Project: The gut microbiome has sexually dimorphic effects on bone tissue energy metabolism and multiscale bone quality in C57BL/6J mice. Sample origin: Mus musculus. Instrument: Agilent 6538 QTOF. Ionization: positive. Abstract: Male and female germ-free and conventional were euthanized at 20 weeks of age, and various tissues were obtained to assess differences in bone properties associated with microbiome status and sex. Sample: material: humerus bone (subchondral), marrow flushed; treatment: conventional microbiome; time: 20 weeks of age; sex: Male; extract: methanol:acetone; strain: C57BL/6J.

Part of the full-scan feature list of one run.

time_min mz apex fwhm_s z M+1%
1.86 797.524 1.4e5 11 1 37
1.86 818.462 1.5e4 20 - -
1.89 748.536 6.5e4 38 1 40
1.89 821.469 7.8e3 5 - -
1.91 753.492 2.9e5 14 1 40
1.91 776.568 9.0e4 12 - -
1.91 778.565 1.1e4 11 - -
1.93 123.054 4.0e4 12 - -
1.93 135.001 3.2e4 42 - -
1.93 203.011 1.9e4 30 - -
1.96 239.142 5.8e4 15 - -
1.96 284.203 5.6e4 14 - -
1.96 864.614 3.5e4 12 1 50
1.96 197.001 3.1e4 15 - -
1.96 912.611 2.6e4 31 1 58
1.96 836.580 2.3e4 19 1 50
1.96 332.325 1.1e4 16 - -
1.96 479.241 1.0e4 10 - -
1.98 820.592 4.5e4 35 1 45
1.98 218.982 2.6e4 18 - -
1.98 354.958 9.0e3 7 - -
2.00 841.546 1.2e5 12 - -
2.00 868.586 9.6e4 12 1 52
2.00 340.349 3.7e4 31 - -
2.00 407.182 2.6e4 22 - -
2.00 882.602 2.5e4 11 1 52
2.00 270.975 1.9e4 33 - -
2.00 553.275 1.3e4 18 - -
2.00 341.357 1.0e4 18 - -
2.00 854.570 1.0e4 18 - -
2.02 859.529 9.9e4 11 1 45
2.02 441.257 1.9e4 8 - -
2.02 312.322 1.7e4 25 - -
2.02 430.908 1.6e4 14 - -
2.02 284.290 1.5e4 25 - -
2.02 362.917 1.4e4 19 - -
2.02 439.141 9.4e3 46 - -
2.02 926.628 8.3e3 5 - -
2.02 304.292 8.1e3 19 - -
2.05 124.082 6.5e5 12 - -
2.05 845.516 5.1e5 11 1 44
2.05 434.250 9.0e4 8 2 45
2.05 913.503 1.2e4 7 - -
2.05 566.880 1.0e4 5 - -
2.07 261.128 2.3e6 18 1 11
2.07 226.948 8.6e4 19 - -
2.07 956.638 8.7e3 10 - -
2.07 451.242 8.4e3 7 - -
2.07 597.302 8.2e3 12 - -
2.09 797.515 2.9e5 14 1 41
2.09 410.248 6.3e4 10 - -
2.09 158.959 2.7e4 42 - -
2.09 410.755 2.6e4 11 - -
2.09 153.039 8.6e3 10 - -
2.11 447.894 1.2e4 34 - -
2.14 328.230 3.3e4 16 - -
2.16 463.274 5.4e4 15 2 52
2.16 130.155 4.4e4 37 - -
2.16 283.172 1.4e4 15 - -
2.18 903.555 6.7e4 12 1 49
2.18 307.156 3.2e4 16 - -
2.18 451.205 1.6e4 18 - -
2.18 315.156 1.2e4 27 - -
2.18 464.885 1.2e4 29 - -
2.18 532.877 1.0e4 15 - -
2.21 243.936 5.9e4 33 - -
2.21 753.826 7.9e3 19 - -
2.23 889.538 2.7e5 14 1 45
2.23 456.264 1.9e5 14 2 51
2.23 107.965 9.3e4 29 - -
2.23 260.925 1.5e4 23 - -
2.23 481.879 1.2e4 22 - -
2.23 345.902 1.1e4 5 - -
2.25 432.260 1.7e5 23 2 50
2.25 206.170 3.8e4 15 - -
2.25 175.952 1.1e4 10 - -
2.25 549.861 1.1e4 23 - -
2.25 617.850 1.1e4 23 - -
2.25 634.839 1.0e4 5 - -
2.25 905.510 9.1e3 5 - -
2.25 702.831 8.1e3 16 - -
2.27 305.148 1.4e6 14 - -
2.27 841.536 2.2e5 16 1 42
2.27 306.158 1.9e5 18 - -
2.27 250.196 3.3e4 14 - -
2.27 272.178 1.9e4 15 - -
2.27 396.897 8.7e3 15 - -
2.30 137.106 2.7e4 108 - -
2.30 857.511 1.8e4 7 - -
2.32 321.123 1.6e4 5 - -
2.32 991.604 1.5e4 33 - -
2.32 685.833 9.2e3 20 - -
2.34 977.590 2.6e4 25 1 52
2.36 102.088 4.8e4 63 - -
2.36 372.252 3.6e4 14 - -
2.36 600.860 9.3e3 18 - -
2.39 349.176 1.0e6 15 1 14
2.39 485.282 8.8e4 12 2 47
2.39 947.577 3.9e4 18 1 55
2.39 120.097 3.3e4 41 - -
